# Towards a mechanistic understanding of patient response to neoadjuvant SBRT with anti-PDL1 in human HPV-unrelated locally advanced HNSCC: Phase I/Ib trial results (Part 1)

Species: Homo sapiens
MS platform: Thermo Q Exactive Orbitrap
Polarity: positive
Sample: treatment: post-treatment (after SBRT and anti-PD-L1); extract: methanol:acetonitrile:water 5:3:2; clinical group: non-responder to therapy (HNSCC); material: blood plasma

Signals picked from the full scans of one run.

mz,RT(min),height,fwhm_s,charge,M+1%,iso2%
135.003,3.78,3.2e4,2,-,-,-
850.553,3.78,3.1e4,2,-,-,-
148.935,3.78,2.1e4,2,-,-,-
107.967,3.78,1.4e4,2,-,-,-
766.536,3.78,1.1e4,2,-,-,-
88.113,3.79,1.2e5,1,-,-,-
132.003,3.79,6.6e4,2,-,-,-
242.925,3.79,5.5e4,1,-,-,-
249.915,3.79,3.1e4,1,-,-,-
756.552,3.79,2.5e5,4,1,57,-
192.062,3.79,2.1e5,1,-,-,-
227.154,3.79,1.6e5,1,-,-,-
768.551,3.79,1.6e5,3,1,61,-
225.139,3.79,1.6e5,1,-,-,-
105.954,3.79,1.5e5,1,-,-,-
185.023,3.79,1.4e5,1,-,-,-
122.097,3.79,1.3e5,1,-,-,-
150.128,3.79,1.2e5,1,-,-,-
140.068,3.79,1.1e5,1,-,-,-
110.521,3.79,1.1e5,7,-,-,-
153.033,3.79,1.0e5,1,-,-,-
146.118,3.79,9.7e4,1,-,-,-
518.322,3.79,9.5e4,1,-,-,-
115.557,3.79,9.1e4,1,-,-,-
828.551,3.79,8.4e4,2,-,-,-
156.042,3.79,6.9e4,1,-,-,-
796.581,3.79,6.1e4,2,1,36,-
804.551,3.79,6.1e4,2,-,-,-
412.294,3.79,6.0e4,1,-,-,-
169.046,3.79,5.6e4,1,-,-,-
724.525,3.79,5.5e4,2,-,-,-
127.050,3.79,5.3e4,1,-,-,-
813.620,3.79,5.3e4,1,-,-,-
217.105,3.79,5.3e4,2,-,-,-
213.142,3.79,4.7e4,1,-,-,-
100.113,3.79,4.6e4,1,-,-,-
75.101,3.79,4.5e4,2,-,-,-
141.051,3.79,4.2e4,2,-,-,-
811.601,3.79,4.0e4,1,-,-,-
144.102,3.79,4.0e4,1,-,-,-
742.535,3.79,3.8e4,2,-,-,-
754.536,3.79,3.6e4,1,-,-,-
224.988,3.80,2.4e5,8,-,-,-
399.770,3.80,2.4e5,2,2,56,-
104.031,3.80,2.4e5,2,-,-,-
354.932,3.80,2.3e5,2,1,29,-
182.962,3.80,1.9e5,10,-,-,-
478.293,3.80,1.7e5,3,-,-,-
102.533,3.80,1.6e5,3,-,-,-
82.538,3.80,1.6e5,3,-,-,-
221.994,3.80,1.5e5,9,-,-,-
207.501,3.80,1.1e5,1,-,-,-
82.023,3.80,9.3e4,2,-,-,-
198.010,3.80,9.1e4,6,-,-,-
225.987,3.80,8.4e4,6,-,-,-
271.658,3.80,8.0e4,1,-,-,-
193.504,3.80,7.8e4,2,-,-,-
173.067,3.80,7.7e4,1,-,-,-
103.032,3.80,7.2e4,1,-,-,-
137.964,3.80,5.4e4,1,-,-,-
74.033,3.80,5.0e4,1,-,-,-
326.937,3.80,4.7e4,1,-,-,-
111.541,3.80,2.2e5,5,-,-,-
301.168,3.80,1.8e5,4,-,-,-
412.777,3.80,1.7e5,2,-,-,-
124.544,3.80,1.4e5,2,-,-,-
811.667,3.80,1.2e5,5,-,-,-
191.014,3.80,1.2e5,5,-,-,-
205.017,3.81,2.3e5,5,-,-,-
287.633,3.81,1.0e5,4,-,-,-
108.523,3.81,9.8e4,7,-,-,-
810.592,3.81,8.8e4,5,-,-,-
125.000,3.81,8.2e4,3,-,-,-
730.537,3.81,7.3e4,2,-,-,-
138.055,3.82,2.6e5,2,-,-,-
733.557,3.82,1.2e5,6,-,-,-
202.509,3.82,7.1e4,11,-,-,-
785.588,3.82,7.8e4,3,-,-,-
731.605,3.82,7.5e4,5,-,-,-
570.355,3.82,6.7e4,4,-,-,-
704.578,3.83,2.6e5,5,1,34,-
759.572,3.83,1.9e5,5,-,-,-
545.342,3.83,1.7e5,6,-,-,-
785.651,3.83,1.4e5,5,-,-,-
203.066,3.83,1.3e5,10,-,-,-
510.355,3.83,1.2e5,5,-,-,-
329.270,3.83,1.2e5,5,-,-,-
813.682,3.83,1.0e5,5,-,-,-
83.040,3.83,1.0e5,3,-,-,-
789.616,3.83,1.0e5,4,-,-,-
546.356,3.83,9.1e4,5,-,-,-
759.636,3.83,9.1e4,4,-,-,-
812.616,3.83,8.3e4,4,-,-,-
790.558,3.83,7.1e4,6,-,-,-
732.553,3.83,2.5e5,5,-,-,-
343.286,3.83,2.1e5,4,2,44,-
702.562,3.83,2.0e5,5,-,-,-
342.278,3.83,1.8e5,4,2,49,-
124.957,3.83,1.8e5,8,-,-,-
192.022,3.83,1.4e5,5,-,-,-
133.993,3.83,1.2e5,8,-,-,-
288.641,3.83,1.1e5,4,-,-,-
166.004,3.83,9.9e4,5,-,-,-
112.021,3.83,7.6e4,7,-,-,-
352.224,3.83,6.7e4,3,-,-,-
125.530,3.84,1.9e5,7,-,-,-
87.510,3.84,1.1e5,5,-,-,-
207.017,3.84,1.0e5,6,-,-,-
150.988,3.84,9.1e4,5,-,-,-
108.962,3.84,8.1e4,5,-,-,-
142.967,3.84,5.0e4,5,-,-,-
152.995,3.84,1.3e5,3,-,-,-
108.525,3.84,8.6e4,5,-,-,-
213.983,3.85,2.3e5,4,-,-,-
129.524,3.85,9.5e4,3,-,-,-
131.024,3.85,9.0e4,4,-,-,-
132.035,3.85,8.1e4,9,-,-,-
110.519,3.85,7.0e4,6,-,-,-
116.524,3.85,2.9e5,8,-,-,-
237.020,3.85,2.5e5,6,-,-,-
172.956,3.85,2.4e5,4,-,-,-
102.067,3.85,2.2e5,21,-,-,-
130.533,3.85,2.2e5,4,-,-,-
181.014,3.85,1.8e5,8,-,-,-
111.522,3.85,1.7e5,4,-,-,-
184.985,3.85,1.6e5,8,-,-,-
119.014,3.85,1.5e5,8,-,-,-
113.017,3.85,1.3e5,8,-,-,-
137.037,3.85,1.2e5,6,-,-,-
131.021,3.85,1.2e5,6,-,-,-
224.011,3.85,1.0e5,3,-,-,-
91.006,3.85,1.0e5,6,-,-,-
185.983,3.85,1.0e5,6,-,-,-
403.968,3.85,9.4e4,3,-,-,-
508.376,3.85,9.2e4,4,-,-,-
185.056,3.85,9.1e4,4,-,-,-
82.023,3.85,8.9e4,2,-,-,-
193.999,3.85,8.7e4,6,-,-,-
183.010,3.85,8.2e4,4,-,-,-
343.046,3.85,8.0e4,16,-,-,-
814.686,3.85,7.6e4,2,-,-,-
192.062,3.85,7.5e4,7,-,-,-
476.953,3.85,7.4e4,3,-,-,-
730.537,3.85,7.0e4,2,-,-,-
215.980,3.85,6.1e4,2,-,-,-
376.045,3.85,5.9e4,10,-,-,-
101.035,3.85,5.7e4,13,-,-,-
486.960,3.85,5.6e4,3,-,-,-
182.033,3.85,4.5e4,4,-,-,-
150.996,3.86,2.5e5,9,-,-,-
168.999,3.86,2.0e5,14,-,-,-
194.525,3.86,2.0e5,4,-,-,-
82.066,3.86,1.5e5,10,-,-,-
196.993,3.86,1.5e5,5,-,-,-
141.983,3.86,1.4e5,9,-,-,-
380.256,3.86,1.4e5,6,-,-,-
158.986,3.86,1.3e5,8,-,-,-
211.513,3.86,1.1e5,4,-,-,-
140.011,3.86,1.1e5,10,-,-,-
212.986,3.86,1.0e5,3,-,-,-
112.087,3.86,1.0e5,3,-,-,-
138.995,3.86,9.2e4,6,-,-,-
137.987,3.86,8.0e4,15,-,-,-
226.012,3.86,7.7e4,3,-,-,-
867.355,3.86,7.4e4,2,-,-,-
240.232,3.86,6.4e4,2,-,-,-
166.064,3.86,6.2e4,10,-,-,-
122.060,3.86,5.8e4,6,-,-,-
140.021,3.86,5.8e4,6,-,-,-
130.035,3.86,5.6e4,2,-,-,-
124.041,3.86,5.6e4,8,-,-,-
216.981,3.86,5.6e4,2,-,-,-
336.018,3.86,5.5e4,5,-,-,-
88.113,3.86,5.3e4,6,-,-,-
197.992,3.86,5.2e4,4,-,-,-
130.159,3.86,4.9e4,6,-,-,-
82.015,3.86,4.8e4,9,-,-,-
180.990,3.86,4.8e4,3,-,-,-
90.508,3.87,1.6e5,9,-,-,-
363.996,3.87,9.3e4,6,-,-,-
199.015,3.87,7.9e4,6,-,-,-
186.981,3.87,6.4e4,7,-,-,-
373.016,3.87,5.6e4,7,-,-,-
80.050,3.87,2.3e5,17,-,-,-
157.988,3.87,1.2e5,7,-,-,-
174.953,3.87,8.0e4,3,-,-,-
239.118,3.87,6.5e4,7,-,-,-
297.242,3.87,5.2e4,10,-,-,-
370.355,3.88,1.5e5,6,-,-,-
658.223,3.88,5.3e4,4,-,-,-
198.017,3.88,4.2e4,3,-,-,-
82.639,3.89,1.2e5,11,-,-,-
83.487,3.89,1.1e5,11,-,-,-
199.988,3.90,6.4e4,11,-,-,-
70.013,3.90,3.9e4,3,-,-,-
140.082,3.90,3.7e4,3,-,-,-
172.523,3.91,1.0e5,2,-,-,-
173.078,3.91,9.1e4,10,-,-,-
339.038,3.91,7.3e4,4,-,-,-
150.528,3.91,4.1e4,3,-,-,-
343.017,3.92,2.8e5,15,-,-,-
181.528,3.92,2.6e5,4,-,-,-
69.046,3.92,2.5e5,16,-,-,-
291.012,3.92,1.9e5,4,-,-,-
321.022,3.92,1.7e5,4,-,-,-
94.547,3.92,1.4e5,5,-,-,-
656.225,3.92,1.3e5,12,-,-,-
199.029,3.92,1.2e5,7,-,-,-
494.324,3.92,1.2e5,8,-,-,-
127.050,3.92,1.1e5,19,-,-,-
332.038,3.92,1.1e5,4,-,-,-
369.025,3.92,1.1e5,13,-,-,-
182.526,3.92,1.1e5,3,-,-,-
362.049,3.92,1.1e5,4,-,-,-
206.085,3.92,1.0e5,5,-,-,-
217.104,3.92,1.0e5,7,-,-,-
370.023,3.92,9.7e4,11,-,-,-
323.019,3.92,7.5e4,14,-,-,-
393.002,3.92,7.3e4,8,-,-,-
224.128,3.92,7.2e4,5,-,-,-
293.007,3.92,6.8e4,6,-,-,-
156.077,3.92,6.8e4,7,-,-,-
371.326,3.92,6.7e4,8,-,-,-
584.205,3.92,6.7e4,9,-,-,-
155.994,3.92,5.8e4,4,-,-,-
170.117,3.92,5.8e4,15,-,-,-
165.068,3.92,5.6e4,3,-,-,-
335.019,3.92,5.2e4,7,-,-,-
71.061,3.92,5.0e4,6,-,-,-
153.033,3.92,5.0e4,5,-,-,-
378.240,3.92,4.9e4,3,-,-,-
125.096,3.92,4.4e4,7,-,-,-
253.216,3.92,3.8e4,5,-,-,-
210.089,3.92,3.5e4,2,-,-,-
156.984,3.92,6.3e4,8,-,-,-
181.072,3.92,5.5e4,31,-,-,-
146.060,3.92,3.6e4,2,-,-,-
103.059,3.93,6.1e4,16,-,-,-
276.004,3.93,5.5e4,6,-,-,-
139.087,3.93,4.6e4,6,-,-,-
167.070,3.93,3.8e4,4,-,-,-
77.043,3.93,3.2e4,3,-,-,-
171.076,3.94,9.8e4,16,-,-,-
83.041,3.94,9.5e4,3,-,-,-
227.035,3.94,3.5e4,3,-,-,-
131.053,3.94,9.9e4,22,-,-,-
272.009,3.94,5.6e4,7,-,-,-
188.092,3.94,4.4e4,4,-,-,-
167.081,3.94,3.3e4,2,-,-,-
175.511,3.95,1.1e5,8,-,-,-
224.992,3.95,4.9e4,4,-,-,-
115.964,3.95,3.5e4,3,-,-,-
114.074,3.96,4.9e4,6,-,-,-
493.135,3.96,4.8e4,2,-,-,-
115.070,3.96,4.6e4,4,-,-,-
355.025,3.96,4.4e4,5,-,-,-
196.126,3.96,3.6e4,1,-,-,-
98.014,3.97,1.5e5,6,-,-,-
130.035,3.97,5.9e4,2,-,-,-
112.967,3.98,2.1e5,4,-,-,-
110.024,3.98,1.7e5,6,-,-,-
195.020,3.98,1.3e5,4,-,-,-
171.959,3.98,9.8e4,5,-,-,-
240.180,3.98,7.8e4,12,-,-,-
126.066,3.98,6.6e4,23,-,-,-
140.962,3.98,5.9e4,4,-,-,-
211.513,3.98,5.2e4,3,-,-,-
518.094,3.98,4.9e4,7,-,-,-
684.202,3.98,4.5e4,6,-,-,-
121.040,3.98,4.4e4,8,-,-,-
658.223,3.98,3.8e4,3,-,-,-
699.042,3.98,3.8e4,2,-,-,-
89.009,3.99,2.2e5,3,-,-,-
137.059,3.99,3.4e4,3,-,-,-
194.027,3.99,1.3e5,4,-,-,-
682.016,3.99,5.9e4,2,-,-,-
85.068,3.99,5.7e4,5,-,-,-
485.963,3.99,4.8e4,2,-,-,-
153.091,3.99,4.3e4,2,-,-,-
171.138,3.99,3.8e4,3,-,-,-
169.977,3.99,3.7e4,4,-,-,-
173.514,4.00,1.0e5,4,-,-,-
470.988,4.00,7.6e4,5,-,-,-
704.042,4.00,5.9e4,3,-,-,-
537.148,4.00,5.7e4,5,-,-,-
194.081,4.00,5.4e4,16,-,-,-
867.089,4.00,5.2e4,4,-,-,-
202.107,4.00,5.2e4,7,-,-,-
558.065,4.00,4.3e4,5,-,-,-
85.048,4.00,4.1e4,6,-,-,-
350.015,4.01,1.3e5,3,-,-,-
383.965,4.01,7.0e4,14,-,-,-
384.985,4.01,6.2e4,13,-,-,-
687.016,4.01,5.9e4,10,-,-,-
227.485,4.01,5.6e4,3,-,-,-
263.087,4.01,5.5e4,3,-,-,-
706.041,4.01,5.3e4,2,-,-,-
126.091,4.01,5.2e4,6,-,-,-
356.010,4.01,5.1e4,10,-,-,-
264.090,4.01,4.8e4,5,-,-,-
127.075,4.01,4.8e4,7,-,-,-
326.937,4.01,4.7e4,5,-,-,-
327.034,4.01,4.7e4,6,-,-,-
612.182,4.01,4.5e4,3,-,-,-
113.108,4.01,4.0e4,2,-,-,-
178.084,4.01,1.3e5,12,-,-,-
149.071,4.01,1.3e5,22,-,-,-
340.020,4.01,9.1e4,14,-,-,-
488.998,4.01,7.6e4,19,-,-,-
212.091,4.01,6.1e4,4,-,-,-
155.070,4.01,5.3e4,6,-,-,-
332.206,4.01,5.1e4,2,-,-,-
164.070,4.01,5.0e4,8,-,-,-
128.062,4.01,4.6e4,9,-,-,-
373.017,4.01,4.1e4,2,-,-,-
174.012,4.02,2.7e5,17,-,-,-
154.967,4.02,1.6e5,8,-,-,-
98.985,4.02,1.6e5,16,-,-,-
142.123,4.02,1.2e5,8,-,-,-
94.547,4.02,1.2e5,9,-,-,-
83.041,4.02,9.6e4,10,-,-,-
160.080,4.02,8.6e4,9,-,-,-
633.005,4.02,6.8e4,9,-,-,-
194.117,4.02,6.3e4,19,-,-,-
216.123,4.02,5.5e4,14,-,-,-
242.982,4.02,5.0e4,9,-,-,-
100.113,4.02,4.9e4,5,-,-,-
286.008,4.02,4.8e4,2,-,-,-
139.112,4.02,4.1e4,5,-,-,-
323.980,4.02,2.0e5,6,-,-,-
285.040,4.02,1.4e5,7,-,-,-
464.083,4.02,1.3e5,8,-,-,-
110.522,4.02,1.3e5,1,-,-,-
244.014,4.02,1.1e5,7,-,-,-
100.051,4.02,9.9e4,24,-,-,-
140.071,4.02,9.9e4,22,-,-,-
476.952,4.02,7.1e4,9,-,-,-
102.533,4.02,6.2e4,2,-,-,-
131.023,4.02,6.1e4,4,-,-,-
162.076,4.02,5.4e4,10,-,-,-
241.050,4.02,5.2e4,8,-,-,-
148.088,4.02,4.5e4,6,-,-,-
225.987,4.02,4.4e4,1,-,-,-
387.035,4.03,1.0e5,6,-,-,-
85.067,4.03,5.6e4,2,-,-,-
146.118,4.04,6.3e4,6,-,-,-
388.020,4.04,6.0e4,13,-,-,-
174.112,4.04,5.5e4,10,-,-,-
153.033,4.04,5.3e4,4,-,-,-
153.127,4.04,5.1e4,4,-,-,-
310.022,4.04,5.1e4,12,-,-,-
332.038,4.04,4.8e4,8,-,-,-
169.086,4.04,4.7e4,2,-,-,-
112.067,4.04,4.6e4,6,-,-,-
167.081,4.04,4.1e4,3,-,-,-
147.113,4.05,8.4e4,9,-,-,-
175.514,4.05,6.2e4,11,-,-,-
127.075,4.05,5.1e4,9,-,-,-
205.118,4.05,4.8e4,3,-,-,-
325.977,4.05,4.6e4,3,-,-,-
191.102,4.06,2.7e5,14,-,-,-
176.010,4.06,2.6e5,8,-,-,-
175.031,4.06,1.7e5,28,-,-,-
158.037,4.06,1.6e5,2,-,-,-
354.012,4.06,1.5e5,11,-,-,-
634.105,4.06,1.3e5,8,1,44,-
236.090,4.06,9.7e4,20,-,-,-
178.550,4.06,7.5e4,12,-,-,-
116.082,4.06,6.0e4,3,-,-,-
151.061,4.06,5.8e4,13,-,-,-
716.021,4.06,5.3e4,12,-,-,-
196.126,4.06,5.2e4,6,-,-,-
139.087,4.06,4.9e4,7,-,-,-
214.122,4.06,4.8e4,3,-,-,-
370.999,4.06,4.7e4,3,-,-,-
357.066,4.06,4.6e4,3,-,-,-
125.964,4.06,3.5e4,4,-,-,-
242.982,4.06,3.4e4,4,-,-,-
124.039,4.06,2.6e5,16,-,-,-
195.526,4.06,2.4e5,8,-,-,-
147.056,4.06,2.0e5,17,-,-,-
293.233,4.06,1.2e5,5,-,-,-
299.055,4.06,8.6e4,12,-,-,-
479.047,4.06,7.4e4,11,-,-,-
118.065,4.06,6.3e4,33,-,-,-
225.043,4.06,5.9e4,3,-,-,-
443.986,4.06,5.9e4,3,-,-,-
696.014,4.06,5.8e4,10,-,-,-
84.067,4.06,5.7e4,11,-,-,-
379.793,4.06,5.5e4,13,-,-,-
658.223,4.06,4.6e4,3,-,-,-
174.128,4.06,4.0e4,4,-,-,-
192.062,4.06,3.9e4,2,-,-,-
217.082,4.07,2.3e5,19,-,-,-
692.015,4.07,1.9e5,13,-,-,-
609.146,4.07,1.3e5,14,-,-,-
196.523,4.07,1.1e5,6,-,-,-
612.182,4.07,6.0e4,7,-,-,-
661.083,4.07,5.7e4,4,-,-,-
521.136,4.07,5.2e4,8,-,-,-
